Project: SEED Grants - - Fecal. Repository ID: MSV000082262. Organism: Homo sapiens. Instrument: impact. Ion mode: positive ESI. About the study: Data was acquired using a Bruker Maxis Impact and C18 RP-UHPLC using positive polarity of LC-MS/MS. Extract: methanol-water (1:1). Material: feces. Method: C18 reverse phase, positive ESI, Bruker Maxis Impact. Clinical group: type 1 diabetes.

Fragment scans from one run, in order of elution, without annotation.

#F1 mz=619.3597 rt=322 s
m/z | intensité
73.0309 | 78
80.0573 | 62
87.0469 | 45
89.0626 | 204
102.0709 | 133
124.0844 | 131
133.0898 | 254
144.0812 | 29
146.0984 | 62
148.0775 | 145
168.1115 | 25
177.1172 | 117
180.1071 | 557
181.1108 | 66
202.0896 | 624
203.0928 | 74
221.1438 | 23
283.1849 | 26
305.1945 | 27
313.1605 | 151
314.1646 | 28
315.1760 | 1000
316.1791 | 190
325.1607 | 83
327.1761 | 330
328.1790 | 68
349.1533 | 81
367.1638 | 134
368.1698 | 32
456.2277 | 52
510.2385 | 71
511.2430 | 24
540.0191 | 54
558.0276 | 23
617.3440 | 72
619.3588 | 271

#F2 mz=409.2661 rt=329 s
m/z | intensité
83.0525 | 8
91.0561 | 8
93.0727 | 17
109.1047 | 12
114.0952 | 10
119.0870 | 9
133.1016 | 16
137.0992 | 12
145.1050 | 18
147.1198 | 9
229.0839 | 9
229.1469 | 9
231.0594 | 11
245.0729 | 13
251.1927 | 10
269.1424 | 38
270.1513 | 12
271.2365 | 15
317.1808 | 11
325.2636 | 11
335.1965 | 25
348.3029 | 9
349.1534 | 8
351.1661 | 8
353.2085 | 44
369.2000 | 15
371.2209 | 21
389.2360 | 11
407.2143 | 11
407.2500 | 28
409.2662 | 1000

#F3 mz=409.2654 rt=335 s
m/z | intensité
95.0886 | 33
109.1043 | 31
133.1050 | 29
145.1048 | 138
146.1091 | 22
147.1211 | 61
149.1358 | 65
159.1225 | 39
161.1367 | 33
163.1506 | 24
173.1387 | 24
199.1537 | 87
201.1706 | 45
213.1699 | 42
215.1858 | 86
227.1500 | 29
227.1845 | 56
229.1677 | 26
245.1587 | 34
269.1434 | 35
309.2650 | 395
310.2694 | 116
319.2502 | 40
325.2635 | 27
327.2772 | 24
337.2621 | 97
338.2639 | 28
355.2719 | 350
356.2758 | 110
357.2830 | 29
373.2830 | 106
374.2880 | 40
392.2587 | 39
401.2638 | 49
407.2469 | 91
409.2658 | 1000

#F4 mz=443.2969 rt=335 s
m/z | intensité
93.0732 | 27
95.0897 | 28
109.1045 | 39
133.1055 | 33
145.1071 | 31
147.1229 | 30
153.1035 | 48
159.1229 | 20
161.1368 | 29
175.1532 | 19
181.1037 | 21
187.1537 | 26
189.1313 | 29
215.1855 | 29
235.1091 | 31
245.1573 | 22
309.2634 | 53
337.2626 | 25
355.2719 | 131
356.2731 | 43
357.2812 | 29
392.2569 | 141
392.7608 | 164
393.2595 | 46
401.2625 | 144
401.7631 | 150
402.2652 | 56
409.2661 | 23
410.2633 | 25
410.7641 | 20
411.2300 | 55
425.2887 | 21
429.2407 | 124
430.2446 | 48
441.2892 | 27
443.2986 | 1000

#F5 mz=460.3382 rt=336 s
m/z | intensité
95.0890 | 61
121.1046 | 85
144.0697 | 100
147.1197 | 58
149.0645 | 64
149.0988 | 142
149.1359 | 66
151.0824 | 59
151.1166 | 65
162.0818 | 108
165.0953 | 72
280.2705 | 78
298.2804 | 687
299.2865 | 97
309.2678 | 74
334.2835 | 58
340.2973 | 116
347.2657 | 65
352.2907 | 150
355.2745 | 93
412.3142 | 94
413.2790 | 71
416.2843 | 81
425.3154 | 102
429.2439 | 78
429.3611 | 82
430.3245 | 57
442.3283 | 161
443.3301 | 60
447.2507 | 199
448.2584 | 62
457.2745 | 113
457.3262 | 401
457.3859 | 67
458.3260 | 212
460.3411 | 1000

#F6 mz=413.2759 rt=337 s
m/z | intensité
107.0896 | 6
109.1046 | 5
133.1043 | 5
145.1056 | 8
147.1217 | 8
149.1361 | 6
159.1207 | 7
199.1532 | 5
215.1868 | 9
309.2654 | 8
310.2661 | 7
337.2603 | 7
355.2706 | 21
356.2759 | 11
392.2572 | 14
392.7596 | 14
393.2643 | 6
401.2631 | 14
401.7640 | 20
402.2662 | 6
410.2693 | 8
411.2604 | 30
413.2760 | 1000

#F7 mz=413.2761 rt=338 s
m/z | intensité
107.0893 | 6
145.1051 | 7
147.1208 | 6
213.1695 | 5
215.1851 | 11
309.2672 | 13
337.2573 | 6
355.2726 | 25
356.2766 | 13
392.2574 | 16
392.7583 | 22
393.2589 | 8
401.2637 | 14
401.7642 | 23
411.2606 | 123
413.2762 | 1000

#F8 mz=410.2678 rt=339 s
m/z | intensité
107.0885 | 71
121.1045 | 57
133.1051 | 82
135.1214 | 56
145.1055 | 367
147.1209 | 191
149.1370 | 162
159.1206 | 91
161.1377 | 102
163.1537 | 53
185.1371 | 53
187.1534 | 55
199.1533 | 159
201.1696 | 88
213.1700 | 95
215.1861 | 190
227.1488 | 60
227.1847 | 76
245.1595 | 94
309.2659 | 1000
310.2699 | 220
319.2505 | 89
325.2603 | 111
326.2640 | 100
327.2728 | 89
337.2607 | 269
338.2655 | 73
355.2721 | 830
356.2756 | 200
372.2698 | 56
373.2825 | 194
392.2585 | 91
392.7598 | 52
400.2525 | 73
401.2614 | 113
401.7647 | 62

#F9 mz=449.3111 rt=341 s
m/z | intensité
107.0887 | 24
119.0886 | 26
133.1053 | 29
145.1054 | 113
147.1213 | 273
148.1250 | 29
159.1218 | 41
161.1375 | 57
165.1320 | 63
197.1378 | 35
199.1536 | 64
211.1548 | 51
213.1690 | 58
229.1646 | 51
231.1795 | 38
243.1447 | 34
245.1611 | 34
283.2126 | 25
307.2495 | 128
308.2537 | 39
309.2657 | 66
317.2363 | 26
325.2607 | 1000
326.2648 | 272
327.2685 | 31
335.2466 | 136
336.2460 | 47
353.2563 | 369
354.2591 | 122
355.2706 | 65
371.2671 | 815
372.2701 | 232
373.2788 | 38
389.2780 | 27
445.2377 | 35
447.2811 | 39

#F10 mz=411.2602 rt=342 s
m/z | intensité
119.0887 | 5
145.1052 | 10
147.1211 | 25
199.1535 | 8
213.1681 | 6
307.2485 | 6
308.2550 | 7
325.2610 | 26
326.2650 | 15
327.2678 | 8
335.2460 | 9
353.2560 | 8
354.2592 | 6
371.2667 | 7
372.2687 | 6
409.2178 | 7
409.2657 | 19
411.2606 | 1000

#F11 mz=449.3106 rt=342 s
m/z | intensité
107.0888 | 21
119.0887 | 25
133.1054 | 34
145.1057 | 106
147.1209 | 274
148.1240 | 38
159.1213 | 37
161.1367 | 64
165.1323 | 70
185.1384 | 22
197.1384 | 31
199.1541 | 60
211.1537 | 51
213.1701 | 62
229.1651 | 41
231.1799 | 25
243.1434 | 40
245.1605 | 39
307.2494 | 137
308.2513 | 37
317.2333 | 24
325.2607 | 1000
326.2635 | 302
327.2676 | 29
335.2448 | 156
336.2492 | 44
353.2563 | 370
354.2595 | 106
355.2663 | 21
371.2668 | 858
372.2713 | 243
373.2738 | 32
389.2758 | 26
445.2366 | 24
447.2802 | 29

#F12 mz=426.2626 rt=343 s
m/z | intensité
95.0886 | 59
107.0884 | 60
133.1067 | 149
145.1040 | 203
147.1208 | 371
149.1005 | 101
159.1208 | 153
161.1368 | 65
173.1370 | 57
175.1142 | 51
180.1085 | 66
187.1508 | 53
197.1371 | 59
199.1532 | 98
213.1699 | 87
221.1205 | 59
225.1713 | 59
245.1556 | 56
283.2146 | 64
285.2484 | 64
307.2493 | 128
317.2269 | 67
325.2600 | 630
326.2655 | 144
335.2451 | 128
353.2562 | 265
354.2544 | 66
371.2659 | 266
372.2715 | 71
382.3429 | 149
408.2519 | 110
409.2160 | 88
417.2557 | 235
417.7621 | 85
423.2474 | 58
426.2628 | 1000

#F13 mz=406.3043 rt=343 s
m/z | intensité
105.0729 | 38
109.1042 | 33
119.0896 | 51
131.0894 | 31
133.1053 | 71
145.1060 | 174
147.1210 | 447
148.1234 | 45
157.1056 | 39
159.1201 | 58
161.1376 | 105
165.1311 | 60
173.1376 | 35
185.1378 | 43
197.1370 | 72
199.1535 | 81
200.1582 | 38
201.1667 | 41
211.1534 | 86
213.1693 | 110
227.1487 | 34
229.1633 | 50
243.1457 | 59
245.1604 | 39
307.2489 | 172
308.2537 | 31
317.2338 | 37
325.2607 | 1000
326.2650 | 252
327.2672 | 34
335.2466 | 145
336.2495 | 35
353.2556 | 380
354.2607 | 100
371.2672 | 712
372.2687 | 160

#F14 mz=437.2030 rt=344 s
m/z | intensité
95.0886 | 10
107.0873 | 11
119.0878 | 10
120.0923 | 8
121.1036 | 9
135.1217 | 7
145.1083 | 16
147.1200 | 7
149.1365 | 8
159.1219 | 11
165.0968 | 10
171.1144 | 8
189.1684 | 9
195.1082 | 7
201.1673 | 11
226.1053 | 7
259.1245 | 7
303.1293 | 26
325.2654 | 8
335.1980 | 8
351.1913 | 7
353.2118 | 12
353.2561 | 8
369.1988 | 10
371.2170 | 21
389.2309 | 7
393.2737 | 8
417.2621 | 7
417.3100 | 8
417.3586 | 7
427.2224 | 8
434.2627 | 17
434.3092 | 8
434.3477 | 7
435.2811 | 161
437.2035 | 1000

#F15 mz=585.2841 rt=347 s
m/z | intensité
87.0464 | 32
89.0619 | 139
102.0709 | 32
124.0842 | 59
133.0897 | 226
137.0677 | 38
144.0810 | 114
146.0972 | 48
166.0970 | 54
177.1175 | 104
180.1059 | 28
188.1078 | 49
194.0868 | 74
195.0930 | 48
196.0924 | 29
210.1228 | 36
221.1454 | 50
225.1087 | 28
236.1150 | 26
238.1155 | 84
239.1246 | 49
241.1409 | 42
253.1405 | 1000
254.1454 | 351
255.1496 | 32
262.1317 | 26
345.1006 | 30
345.1529 | 554
346.1560 | 130
388.2959 | 53
389.3002 | 28
564.3425 | 63
565.3461 | 28
582.3540 | 387
583.3570 | 229
585.2861 | 79

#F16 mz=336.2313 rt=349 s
m/z | intensité
95.0870 | 65
105.0704 | 120
107.0894 | 89
109.1060 | 78
149.0166 | 80
149.0993 | 102
163.0745 | 61
175.1548 | 62
189.0477 | 74
195.1033 | 133
199.0670 | 73
202.1307 | 67
211.0718 | 65
229.0821 | 77
230.0835 | 81
231.0997 | 89
243.0971 | 108
245.0762 | 133
247.0900 | 178
251.0889 | 71
257.1166 | 79
259.0940 | 64
263.0868 | 62
276.2339 | 104
277.0897 | 70
294.2490 | 199
333.2125 | 78
334.2187 | 123
336.2309 | 1000

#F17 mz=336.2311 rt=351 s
m/z | intensité
91.0580 | 102
93.0714 | 103
105.0731 | 137
119.0876 | 102
149.0169 | 98
151.1023 | 113
195.1036 | 224
203.0673 | 143
217.0810 | 102
222.1563 | 106
229.0834 | 157
247.0913 | 306
259.0946 | 138
259.1741 | 98
261.1054 | 130
277.1013 | 135
294.2449 | 129
318.2559 | 128
334.2173 | 327
334.2506 | 116
336.2301 | 1000

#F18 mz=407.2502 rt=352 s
m/z | intensité
95.0898 | 52
112.0801 | 66
119.0907 | 91
121.1051 | 59
123.0846 | 68
127.1141 | 46
133.1048 | 59
149.0987 | 47
149.1348 | 53
151.0813 | 52
157.1034 | 61
159.1228 | 189
169.1052 | 49
189.1672 | 63
197.1961 | 60
201.1547 | 194
209.0856 | 290
211.0678 | 45
217.0818 | 66
225.1694 | 50
247.0905 | 108
249.1539 | 44
261.1057 | 44
263.0901 | 69
269.1142 | 47
273.1112 | 77
285.1099 | 60
351.1933 | 100
365.1752 | 86
366.1763 | 61
367.1943 | 47
369.2040 | 160
388.2990 | 55
405.2361 | 267
405.2642 | 238
407.2504 | 1000

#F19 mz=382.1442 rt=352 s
m/z | intensité
95.0877 | 260
105.0708 | 246
107.0893 | 278
109.1047 | 494
121.1058 | 401
123.0579 | 278
123.1231 | 225
125.1004 | 477
131.0890 | 269
133.1045 | 336
134.1007 | 310
137.0996 | 251
143.0907 | 222
147.1185 | 225
157.1045 | 251
159.1185 | 360
163.1141 | 237
173.1336 | 243
177.1360 | 237
192.1440 | 593
215.0327 | 365
243.1035 | 558
247.0933 | 424
281.1525 | 246
292.2342 | 266
293.2186 | 629
299.1606 | 272
337.1955 | 272
341.2066 | 254
355.1823 | 228
379.2494 | 617
379.3051 | 278
379.3404 | 403
380.2516 | 362
380.3455 | 292
382.1415 | 1000

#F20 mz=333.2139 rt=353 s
m/z | intensité
81.0725 | 126
95.0882 | 107
105.0365 | 452
105.0743 | 151
109.1004 | 105
119.0892 | 108
121.1040 | 125
133.1053 | 115
135.1210 | 104
147.1184 | 99
149.0640 | 801
149.1003 | 104
173.1366 | 148
181.0583 | 99
193.1288 | 101
209.1194 | 95
215.1035 | 102
217.0810 | 100
227.1001 | 95
229.0831 | 198
231.0966 | 103
243.0936 | 137
245.0724 | 187
245.1124 | 112
247.0928 | 318
248.0946 | 97
250.9475 | 157
253.1488 | 88
261.1086 | 104
261.2329 | 123
263.0849 | 100
285.1057 | 172
287.1275 | 95
315.1618 | 117
331.1951 | 1000
333.2114 | 701

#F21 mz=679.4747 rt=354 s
m/z | intensité
73.0312 | 24
80.0566 | 21
87.0471 | 22
89.0628 | 161
102.0705 | 55
117.0937 | 23
124.0849 | 72
131.0752 | 20
133.0903 | 249
144.0819 | 119
146.0975 | 52
155.1049 | 24
166.0952 | 87
168.1115 | 32
177.1171 | 149
188.1092 | 73
210.1232 | 43
221.1442 | 47
232.1367 | 41
254.1489 | 22
277.1040 | 19
335.2275 | 36
337.1128 | 24
365.1495 | 43
365.2382 | 34
367.2188 | 54
369.2043 | 33
371.2184 | 22
437.2462 | 24
481.2676 | 23
525.2968 | 21
657.3812 | 26
662.4885 | 21
676.4307 | 21
677.4590 | 121
679.4754 | 1000

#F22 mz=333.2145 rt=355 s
m/z | intensité
105.0372 | 326
106.0399 | 36
149.0645 | 1000
150.0680 | 121
179.0067 | 31
197.0178 | 57
215.0295 | 84
229.0825 | 25
247.0937 | 44
285.0726 | 25

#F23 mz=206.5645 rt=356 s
m/z | intensité
56.9695 | 46
77.0409 | 242
95.0533 | 215
105.0388 | 835
106.0452 | 77
117.0057 | 91
147.9925 | 30
160.9966 | 267
179.0079 | 685
180.0123 | 73
197.0193 | 1000
198.0187 | 37
199.0524 | 40
202.0224 | 35

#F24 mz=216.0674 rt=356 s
m/z | intensité
56.9686 | 44
77.0409 | 127
95.0528 | 174
105.0379 | 1000
106.0418 | 25
117.0060 | 26
147.9865 | 31
160.9967 | 295
161.9994 | 25
179.0080 | 605
184.0127 | 30
197.0192 | 884
198.0223 | 25
202.0201 | 32

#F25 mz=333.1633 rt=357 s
m/z | intensité
105.0373 | 354
106.0405 | 31
149.0650 | 1000
150.0684 | 123
179.0077 | 29
197.0189 | 47
215.0299 | 59

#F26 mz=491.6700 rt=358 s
m/z | intensité
105.0372 | 439
106.0409 | 34
149.0650 | 672
150.0683 | 70
160.9968 | 26
179.0080 | 53
197.0192 | 81
215.0301 | 99
249.0524 | 21
267.0628 | 79
273.0868 | 27
285.0736 | 86
334.1071 | 1000
335.1100 | 129
336.1045 | 23
345.0752 | 40
371.0916 | 154
372.0950 | 32
389.1027 | 95
390.1060 | 21
475.1203 | 360
476.1239 | 102
477.1252 | 23

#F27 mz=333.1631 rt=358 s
m/z | intensité
105.0373 | 349
106.0407 | 30
149.0651 | 1000
150.0685 | 129
179.0082 | 32
197.0191 | 55
215.0300 | 68

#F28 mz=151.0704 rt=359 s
m/z | intensité
77.0417 | 263
78.0451 | 21
95.0525 | 311
96.0558 | 24
105.0390 | 1000
106.0421 | 114
149.0649 | 166

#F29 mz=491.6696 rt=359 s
m/z | intensité
105.0371 | 413
106.0407 | 35
149.0649 | 646
150.0682 | 71
160.9966 | 27
179.0076 | 52
197.0187 | 77
215.0299 | 99
249.0514 | 21
267.0629 | 74
273.0867 | 26
285.0736 | 84
334.1068 | 1000
335.1097 | 129
336.1046 | 23
345.0754 | 35
371.0914 | 150
372.0949 | 32
389.1020 | 90
475.1198 | 352
476.1234 | 102
477.1251 | 21

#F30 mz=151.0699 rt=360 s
m/z | intensité
77.0417 | 255
78.0454 | 25
95.0526 | 308
96.0555 | 27
105.0389 | 1000
106.0419 | 116
149.0651 | 172

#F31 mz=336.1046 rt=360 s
m/z | intensité
77.0414 | 39
95.0526 | 57
105.0374 | 1000
106.0408 | 109
149.0649 | 973
150.0684 | 213
151.0706 | 70
160.9964 | 137
179.0078 | 290
180.0117 | 23
197.0189 | 476
198.0224 | 32
215.0301 | 650
216.0333 | 50
233.0406 | 27
267.0625 | 69
285.0730 | 89

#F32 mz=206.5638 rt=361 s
m/z | intensité
56.9677 | 27
77.0415 | 169
95.0528 | 191
105.0379 | 699
106.0487 | 27
117.0044 | 93
147.9880 | 46
160.9966 | 272
166.0006 | 40
179.0068 | 699
180.0101 | 59
183.0010 | 30
184.0089 | 55
197.0190 | 1000
198.0224 | 36
199.0492 | 25

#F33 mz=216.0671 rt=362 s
m/z | intensité
56.9683 | 22
77.0414 | 106
95.0520 | 159
105.0376 | 972
106.0413 | 42
117.0049 | 57
160.9958 | 277
165.9985 | 27
179.0075 | 586
180.0106 | 29
184.0096 | 25
197.0187 | 1000
198.0206 | 38

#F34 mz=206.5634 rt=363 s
m/z | intensité
77.0418 | 156
84.9633 | 66
95.0505 | 132
98.9850 | 63
105.0379 | 1000
105.0725 | 41
106.0421 | 46
117.0030 | 147
137.0310 | 36
150.1028 | 48
153.0257 | 34
160.9957 | 210
163.0120 | 31
174.9953 | 39
179.0066 | 605
184.0104 | 44
191.0658 | 43
197.0178 | 791
198.0211 | 42
199.0538 | 34

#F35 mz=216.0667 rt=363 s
m/z | intensité
56.9697 | 33
77.0423 | 88
78.0448 | 33
95.0519 | 176
105.0377 | 850
106.0413 | 56
117.0019 | 48
137.0343 | 23
149.0625 | 22
153.0264 | 40
160.9967 | 324
179.0079 | 532
182.1279 | 26
184.0122 | 45
187.0647 | 22
187.1256 | 45
189.0485 | 22
196.9574 | 21
197.0181 | 1000
199.0751 | 23

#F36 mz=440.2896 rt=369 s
m/z | intensité
95.0892 | 32
98.9869 | 36
109.1053 | 27
133.1049 | 22
155.0148 | 66
173.0264 | 26
216.0709 | 22
268.2717 | 162
269.2756 | 49
299.2677 | 1000
300.2715 | 198
301.2734 | 25
353.2108 | 20
355.2247 | 115
371.2183 | 26
373.2388 | 243
374.2422 | 54
391.2480 | 95
392.2556 | 36
437.2950 | 24
438.2719 | 27

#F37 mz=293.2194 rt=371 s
m/z | intensité
79.0568 | 61
81.0364 | 38
81.0735 | 77
91.0567 | 49
93.0733 | 81
95.0527 | 325
95.0876 | 58
105.0724 | 81
107.0524 | 81
107.0897 | 52
109.0680 | 57
109.1054 | 42
111.0872 | 51
119.0893 | 96
121.0683 | 110
121.1069 | 51
131.0894 | 61
133.1053 | 45
135.0875 | 35
135.1203 | 35
145.1063 | 104
147.0878 | 45
147.1203 | 59
149.1008 | 124
151.1168 | 523
152.1235 | 70
159.1225 | 37
163.1176 | 169
164.1215 | 45
165.0950 | 35
165.1329 | 68
177.1331 | 53
223.1412 | 79
275.2082 | 35
291.1997 | 41
293.2207 | 1000

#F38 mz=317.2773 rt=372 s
m/z | intensité
71.0874 | 31
79.0568 | 31
81.0726 | 142
83.0889 | 56
85.1032 | 24
93.0741 | 70
95.0891 | 211
96.0921 | 26
97.1051 | 59
105.0371 | 430
105.0722 | 36
106.0405 | 35
107.0896 | 101
109.1045 | 188
119.0898 | 87
121.1049 | 50
123.1207 | 73
125.0977 | 24
127.1177 | 29
133.1060 | 89
135.1189 | 44
137.1004 | 28
137.1363 | 32
141.1332 | 54
147.1210 | 48
149.0647 | 1000
149.1360 | 41
150.0685 | 74
151.1163 | 27
155.1484 | 57
161.1385 | 63
163.1532 | 37
165.1346 | 27
173.1211 | 27
245.2335 | 50
263.2441 | 34

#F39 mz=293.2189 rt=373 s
m/z | intensité
79.0560 | 35
81.0367 | 35
81.0733 | 44
91.0570 | 66
93.0710 | 56
95.0520 | 292
95.0883 | 75
105.0744 | 60
107.0535 | 45
107.0887 | 55
109.0692 | 71
109.1039 | 50
117.0741 | 32
119.0896 | 39
121.1036 | 40
131.0898 | 35
133.1046 | 59
135.0851 | 46
143.0902 | 39
145.1059 | 47
149.0997 | 149
151.0896 | 32
151.1165 | 1000
152.1240 | 55
159.1234 | 33
163.1165 | 117
165.1329 | 65
177.1347 | 56
191.1508 | 31
223.1416 | 59
247.0909 | 41
249.0726 | 38
275.2065 | 55
278.2229 | 37
291.2015 | 52
293.2198 | 716

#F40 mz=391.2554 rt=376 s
m/z | intensité
95.0891 | 11
105.0382 | 9
131.0927 | 11
149.0648 | 58
159.1208 | 11
161.1384 | 9
163.0802 | 17
163.1171 | 8
215.0655 | 24
227.0671 | 9
229.0841 | 18
231.1016 | 11
233.0762 | 30
247.0963 | 12
249.0709 | 10
263.0923 | 10
285.1090 | 8
301.1057 | 8
307.1641 | 8
343.1846 | 9
349.1784 | 25
351.1899 | 12
367.1902 | 25
369.1979 | 10
371.2168 | 9
373.2476 | 8
382.1950 | 8
389.2409 | 29
389.2939 | 14
391.2564 | 1000
